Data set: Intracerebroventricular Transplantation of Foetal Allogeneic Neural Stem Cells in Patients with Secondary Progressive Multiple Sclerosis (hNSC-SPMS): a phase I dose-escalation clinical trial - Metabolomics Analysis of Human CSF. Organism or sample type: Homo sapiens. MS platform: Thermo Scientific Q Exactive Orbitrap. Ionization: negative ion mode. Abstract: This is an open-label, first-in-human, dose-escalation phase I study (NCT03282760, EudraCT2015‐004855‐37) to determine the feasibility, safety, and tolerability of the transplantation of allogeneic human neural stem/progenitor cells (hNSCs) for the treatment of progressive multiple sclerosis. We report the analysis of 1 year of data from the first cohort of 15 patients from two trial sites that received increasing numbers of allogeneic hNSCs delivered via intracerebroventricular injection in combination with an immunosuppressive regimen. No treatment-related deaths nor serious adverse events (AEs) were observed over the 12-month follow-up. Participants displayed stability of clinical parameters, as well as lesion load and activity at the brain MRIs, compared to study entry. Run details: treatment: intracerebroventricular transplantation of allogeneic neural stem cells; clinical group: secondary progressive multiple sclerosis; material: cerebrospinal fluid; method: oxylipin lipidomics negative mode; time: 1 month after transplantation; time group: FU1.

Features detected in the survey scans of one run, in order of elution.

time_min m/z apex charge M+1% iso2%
0.66 605.613 1.2e5 - - -
0.66 654.541 3.4e5 1 60 -
0.66 623.564 3.2e5 - - -
0.66 518.652 2.8e5 - - -
0.66 634.569 2.6e5 - - -
0.66 748.491 2.5e5 - - -
0.66 380.890 2.4e5 - - -
0.66 254.898 2.3e5 - - -
0.66 658.556 2.3e5 - - -
0.66 644.554 2.2e5 - - -
0.66 600.598 2.1e5 - - -
0.66 592.587 2.1e5 - - -
0.66 466.681 2.0e5 - - -
0.66 412.718 2.0e5 - - -
0.66 681.525 1.9e5 - - -
0.66 739.485 1.9e5 - - -
0.66 646.552 1.7e5 - - -
0.66 704.510 1.7e5 - - -
0.66 582.599 1.7e5 - - -
0.66 682.633 1.4e5 - - -
0.67 530.631 3.5e5 - - -
0.67 652.545 3.2e5 - - -
0.67 110.925 2.9e5 - - -
0.67 657.559 2.7e5 - - -
0.67 112.922 2.4e5 - - -
0.67 262.976 2.2e5 - - -
0.67 614.722 1.9e5 - - -
0.67 599.599 1.9e5 - - -
0.67 249.013 1.7e5 - - -
0.67 642.555 1.7e5 - - -
0.67 771.457 1.6e5 - - -
0.67 595.583 3.3e5 - - -
0.67 269.262 3.2e5 - - -
0.67 596.582 3.2e5 - - -
0.67 292.807 2.9e5 - - -
0.67 622.566 2.5e5 - - -
0.67 271.264 2.0e5 - - -
0.67 712.500 1.9e5 - - -
0.67 258.832 1.7e5 - - -
0.68 260.979 3.5e5 - - -
0.68 226.816 2.8e5 - - -
0.68 652.521 2.3e5 - - -
0.68 746.447 2.2e5 - - -
0.68 587.574 2.1e5 - - -
0.68 690.485 2.1e5 - - -
0.68 685.493 1.7e5 - - -
0.68 524.598 1.7e5 - - -
0.68 730.639 1.6e5 - - -
0.68 737.462 3.6e5 - - -
0.68 434.855 3.5e5 - - -
0.68 764.443 3.5e5 - - -
0.68 594.585 3.1e5 - - -
0.68 514.613 3.0e5 - - -
0.68 340.737 2.7e5 - - -
0.68 706.484 2.6e5 - - -
0.68 651.547 2.6e5 - - -
0.68 597.557 2.5e5 - - -
0.68 134.882 2.4e5 - - -
0.68 692.527 2.4e5 - - -
0.68 661.530 2.4e5 - - -
0.68 683.521 2.2e5 - - -
0.68 728.644 2.0e5 - - -
0.68 672.604 2.0e5 - - -
0.68 596.560 1.8e5 - - -
0.68 185.981 1.7e5 - - -
0.68 352.762 1.5e5 - - -
0.68 244.809 1.4e5 - - -
0.69 318.938 3.4e5 - - -
0.69 632.528 3.3e5 - - -
0.69 492.813 3.2e5 - - -
0.69 256.835 2.9e5 - - -
0.69 404.686 2.7e5 - - -
0.69 686.493 2.7e5 - - -
0.69 346.728 2.6e5 - - -
0.69 742.453 2.4e5 1 50 79
0.69 708.482 2.3e5 1 72 -
0.69 769.463 2.2e5 - - -
0.69 774.429 2.2e5 - - -
0.69 654.518 2.1e5 - - -
0.69 296.801 2.1e5 - - -
0.69 741.481 2.0e5 - - -
0.69 219.045 1.8e5 - - -
0.69 316.791 1.8e5 - - -
0.69 110.898 1.8e5 - - -
0.69 524.641 1.7e5 - - -
0.69 688.489 1.7e5 - - -
0.69 752.437 1.7e5 - - -
0.69 312.797 1.6e5 - - -
0.69 164.835 1.5e5 - - -
0.69 252.901 1.4e5 - - -
0.69 646.528 3.4e5 - - -
0.69 612.725 3.2e5 - - -
0.69 593.565 3.0e5 - - -
0.69 246.806 2.8e5 - - -
0.69 670.684 2.7e5 - - -
0.69 314.794 2.6e5 - - -
0.69 254.838 2.6e5 - - -
0.69 275.054 2.4e5 - - -
0.69 472.673 2.3e5 - - -
0.69 215.362 2.3e5 - - -
0.69 510.623 2.3e5 - - -
0.69 144.954 2.1e5 - - -
0.69 705.488 2.1e5 - - -
0.69 267.260 2.0e5 - - -
0.69 698.474 1.9e5 - - -
0.69 306.762 1.9e5 - - -
0.69 494.734 1.8e5 - - -
0.69 248.978 1.7e5 - - -
0.69 336.834 1.7e5 - - -
0.69 398.695 1.7e5 - - -
0.69 423.074 1.7e5 - - -
0.69 645.532 1.6e5 - - -
0.69 224.819 1.5e5 - - -
0.69 645.131 1.5e5 - - -
0.70 572.572 3.6e5 - - -
0.70 582.557 3.2e5 - - -
0.70 191.055 3.1e5 - - -
0.70 185.993 3.1e5 - - -
0.70 655.516 2.9e5 - - -
0.70 696.477 2.9e5 - - -
0.70 656.515 2.8e5 - - -
0.70 593.587 2.7e5 - - -
0.70 763.446 2.5e5 - - -
0.70 599.555 2.3e5 - - -
0.70 675.511 2.3e5 - - -
0.70 108.901 2.1e5 - - -
0.70 730.563 2.1e5 - - -
0.70 400.738 2.1e5 - - -
0.70 115.039 2.0e5 - - -
0.70 750.440 1.7e5 - - -
0.70 574.110 1.3e5 - - -
0.71 237.002 3.2e5 - - -
0.71 111.007 3.0e5 - - -
0.71 436.776 2.8e5 - - -
0.71 672.514 2.7e5 - - -
0.71 707.485 2.7e5 - - -
0.71 192.022 2.7e5 - - -
0.71 194.972 2.3e5 - - -
0.71 598.556 2.2e5 - - -
0.71 186.941 2.1e5 - - -
0.71 410.721 2.1e5 - - -
0.71 566.716 2.0e5 - - -
0.71 248.803 2.0e5 - - -
0.71 552.693 1.9e5 - - -
0.71 144.966 1.8e5 - - -
0.71 640.515 1.6e5 - - -
0.71 670.608 1.4e5 - - -
0.71 243.062 3.5e5 - - -
0.71 224.979 3.0e5 - - -
0.71 616.642 2.8e5 - - -
0.71 627.536 2.7e5 - - -
0.71 279.039 2.7e5 - - -
0.71 508.757 2.3e5 - - -
0.71 326.850 2.2e5 - - -
0.71 674.600 2.1e5 - - -
0.71 222.999 2.1e5 - - -
0.71 154.897 1.9e5 - - -
0.71 561.590 1.8e5 - - -
0.71 247.043 1.7e5 - - -
0.71 745.449 1.7e5 - - -
0.71 732.559 1.7e5 - - -
0.71 754.436 1.6e5 - - -
0.71 247.031 1.5e5 - - -
0.71 608.731 1.3e5 - - -
0.72 151.025 2.2e5 - - -
0.72 162.995 1.9e5 - - -
0.72 149.044 1.9e5 - - -
0.72 504.763 1.6e5 - - -
0.72 274.926 1.5e5 - - -
0.72 209.066 3.5e5 - - -
0.72 195.050 2.5e5 - - -
0.72 187.037 2.3e5 - - -
0.72 131.034 2.0e5 - - -
0.72 340.917 2.0e5 - - -
0.72 151.060 1.9e5 - - -
0.72 257.075 1.8e5 - - -
0.72 283.103 1.4e5 - - -
0.72 205.035 1.3e5 - - -
0.72 132.055 1.3e5 - - -
0.73 295.679 2.4e5 - - -
0.73 650.634 2.4e5 - - -
0.73 150.066 2.3e5 - - -
0.73 540.751 2.3e5 - - -
0.73 120.055 2.2e5 - - -
0.73 241.012 2.2e5 - - -
0.73 598.710 2.1e5 - - -
0.73 600.707 2.0e5 - - -
0.73 148.051 2.0e5 - - -
0.73 480.795 2.0e5 - - -
0.73 482.792 1.9e5 - - -
0.73 294.815 1.9e5 - - -
0.73 658.666 1.9e5 - - -
0.73 215.346 1.8e5 - - -
0.73 542.749 1.7e5 - - -
0.73 134.035 1.6e5 - - -
0.73 416.802 1.6e5 - - -
0.73 124.050 1.4e5 - - -
0.73 213.049 1.4e5 - - -
0.73 214.970 1.2e5 - - -
0.73 123.055 1.2e5 - - -
0.73 143.034 3.2e5 - - -
0.73 414.804 2.9e5 - - -
0.73 216.262 2.9e5 - - -
0.73 238.931 2.7e5 - - -
0.73 538.754 1.8e5 - - -
0.73 656.668 1.4e5 - - -
0.73 306.919 1.3e5 - - -
0.73 136.050 1.2e5 - - -
0.73 115.919 9.2e4 - - -
0.73 726.646 8.8e4 - - -
0.74 176.900 1.6e5 - - -
0.74 130.943 9.8e4 - - -
0.74 658.512 9.3e4 - - -
0.74 197.067 8.2e4 - - -
0.74 788.599 6.8e4 - - -
0.75 201.034 1.3e5 - - -
0.75 739.458 9.7e4 - - -
0.75 793.463 9.5e4 - - -
0.75 100.932 8.8e4 - - -
0.75 746.449 7.8e4 - - -
0.75 154.061 3.5e5 - - -
0.75 789.468 1.3e5 - - -
0.75 791.465 1.2e5 - - -
0.75 787.470 1.1e5 - - -
0.75 248.803 9.4e4 - - -
0.75 503.631 9.4e4 - - -
0.75 510.621 9.1e4 - - -
0.75 559.593 6.9e4 - - -
0.75 772.432 6.1e4 - - -
0.76 624.737 7.6e4 - - -
0.76 168.835 2.3e5 - - -
0.76 174.828 8.2e4 - - -
0.76 180.859 8.2e4 - - -
0.76 243.009 6.8e4 - - -
0.76 566.778 6.4e4 - - -
0.76 159.844 6.0e4 - - -
0.77 170.832 3.4e5 - - -
0.77 255.822 3.4e5 - - -
0.77 253.843 3.2e5 - - -
0.77 257.819 3.0e5 - - -
0.77 339.898 2.5e5 - - -
0.77 341.894 2.4e5 - - -
0.77 172.829 1.8e5 - - -
0.77 219.845 1.4e5 - - -
0.77 267.944 1.3e5 - - -
0.77 257.837 1.0e5 - - -
0.77 259.816 1.0e5 - - -
0.77 343.892 9.8e4 - - -
0.77 221.842 9.1e4 - - -
0.77 178.858 7.9e4 - - -
0.77 177.859 5.8e4 - - -
0.77 168.017 4.9e4 - - -
0.77 132.899 4.6e4 - - -
0.78 255.840 2.7e5 - - -
0.78 217.866 1.2e5 - - -
0.78 227.999 8.6e4 - - -
0.78 564.781 7.0e4 - - -
0.78 554.574 5.5e4 - - -
0.78 494.618 4.8e4 - - -
0.78 259.023 1.3e5 - - -
0.78 180.066 1.2e5 - - -
0.78 304.765 1.1e5 - - -
0.78 306.762 9.4e4 - - -
0.78 366.864 6.3e4 - - -
0.78 118.926 6.2e4 - - -
0.78 380.698 5.9e4 - - -
0.78 133.886 4.9e4 - - -
0.78 308.906 4.7e4 - - -
0.78 612.533 4.3e4 - - -
0.78 138.970 4.0e4 - - -
0.79 117.927 1.8e5 - - -
0.79 154.868 1.1e5 - - -
0.79 166.833 1.1e5 - - -
0.79 584.733 1.0e5 - - -
0.79 168.831 8.9e4 - - -
0.79 296.038 7.9e4 - - -
0.79 290.088 7.2e4 - - -
0.79 259.895 6.2e4 - - -
0.79 582.735 5.7e4 - - -
0.79 436.659 5.7e4 - - -
0.79 378.701 5.3e4 - - -
0.79 585.665 5.1e4 - - -
0.79 146.045 4.9e4 - - -
0.79 496.615 4.8e4 - - -
0.79 308.759 4.6e4 - - -
0.79 108.901 4.4e4 - - -
0.79 647.128 4.4e4 - - -
0.79 164.838 3.5e5 - - -
0.79 136.890 2.8e5 - - -
0.79 262.784 2.1e5 - - -
0.79 260.787 1.5e5 - - -
0.79 166.835 1.3e5 - - -
0.79 264.781 1.2e5 - - -
0.79 135.894 1.2e5 - - -
0.79 252.951 1.1e5 - - -
0.79 466.818 1.0e5 - - -
0.79 183.015 9.9e4 - - -
0.79 586.730 8.8e4 - - -
0.79 207.050 8.3e4 - - -
0.79 322.740 8.3e4 - - -
0.79 644.689 8.2e4 - - -
0.79 642.691 8.1e4 - - -
0.79 525.708 7.9e4 - - -
0.79 646.686 7.0e4 - - -
0.79 702.647 6.4e4 - - -
0.79 398.695 6.1e4 - - -
0.79 556.571 6.1e4 - - -
0.79 583.667 5.3e4 - - -
0.79 228.952 4.9e4 - - -
0.79 266.778 4.9e4 - - -
0.79 179.859 4.6e4 - - -
0.79 477.763 4.6e4 - - -
0.79 152.871 4.5e4 - - -
0.79 594.537 4.2e4 - - -
0.79 511.742 3.4e4 - - -
0.80 250.954 3.5e5 - - -
0.80 176.836 3.4e5 - - -
0.80 308.099 2.9e5 - - -
0.80 167.833 2.3e5 - - -
0.80 232.988 2.0e5 - - -
0.80 197.515 1.9e5 - - -
0.80 195.523 1.5e5 - - -
0.80 157.862 1.5e5 - - -
0.80 173.842 1.4e5 - - -
0.80 175.839 1.4e5 - - -
0.80 154.918 1.3e5 - - -
0.80 320.743 1.0e5 - - -
0.80 528.771 9.1e4 - - -
0.80 199.508 9.1e4 - - -
0.80 355.892 8.3e4 - - -
0.80 149.934 8.2e4 - - -
0.80 140.011 7.0e4 - - -
0.80 170.847 7.0e4 - - -
0.80 470.812 6.9e4 - - -
0.80 310.903 6.9e4 - - -
0.80 438.656 6.4e4 - - -
0.80 224.996 5.6e4 - - -
0.80 700.650 5.3e4 - - -
0.80 250.947 5.3e4 - - -
0.80 614.530 5.0e4 - - -
0.80 241.758 5.0e4 - - -
0.80 297.919 4.8e4 - - -
0.80 204.825 4.6e4 - - -
0.80 646.132 3.9e4 - - -
0.80 148.890 3.6e4 - - -
0.80 198.098 3.4e5 - - -
0.80 196.097 2.9e5 - - -
0.80 197.519 1.8e5 - - -
0.80 408.859 1.7e5 - - -
0.80 200.100 1.6e5 - - -
0.80 195.527 1.5e5 - - -
0.80 277.913 1.4e5 - - -
0.80 148.863 1.3e5 - - -
0.80 397.822 1.2e5 - - -
0.80 453.784 9.6e4 - - -
0.80 199.512 8.6e4 - - -
0.80 354.770 7.4e4 - - -
0.80 107.906 7.1e4 - - -
0.80 524.777 7.1e4 - - -
0.80 243.931 7.0e4 - - -
0.80 368.861 6.9e4 - - -
0.80 292.828 6.7e4 - - -
0.80 523.711 5.6e4 - - -
0.80 114.933 5.3e4 - - -
0.80 296.812 4.9e4 - - -
0.80 338.715 4.6e4 - - -
0.80 187.072 3.5e4 - - -
0.80 390.872 3.4e4 - - -
0.81 147.937 2.1e5 - - -
0.81 330.916 1.4e5 - - -
0.81 468.815 1.3e5 - - -
0.81 386.878 1.2e5 - - -
0.81 373.818 7.9e4 - - -
0.81 169.833 7.2e4 - - -
0.81 226.816 4.9e4 - - -
0.81 330.801 4.4e4 - - -
0.81 296.086 3.9e4 - - -
0.81 351.861 2.9e5 1 12 106
0.81 328.919 2.1e5 - - -
0.81 526.774 1.2e5 - - -
0.81 410.856 1.2e5 - - -
0.81 182.906 1.2e5 - - -
0.81 317.856 1.2e5 - - -
0.81 350.901 1.1e5 - - -
0.81 395.825 1.1e5 - - -
0.81 388.875 1.0e5 - - -
0.81 355.855 9.8e4 - - -
0.81 375.814 8.8e4 - - -
0.81 216.855 7.6e4 - - -
0.81 352.898 7.3e4 - - -
0.81 218.852 6.6e4 - - -
0.81 294.824 6.6e4 - - -
0.81 313.889 5.8e4 - - -
0.81 457.778 5.2e4 - - -
0.81 467.750 4.8e4 - - -
0.81 340.712 4.8e4 - - -
0.81 419.804 4.8e4 - - -
0.81 318.020 4.7e4 - - -
0.81 412.854 4.4e4 - - -
0.81 236.865 4.4e4 - - -
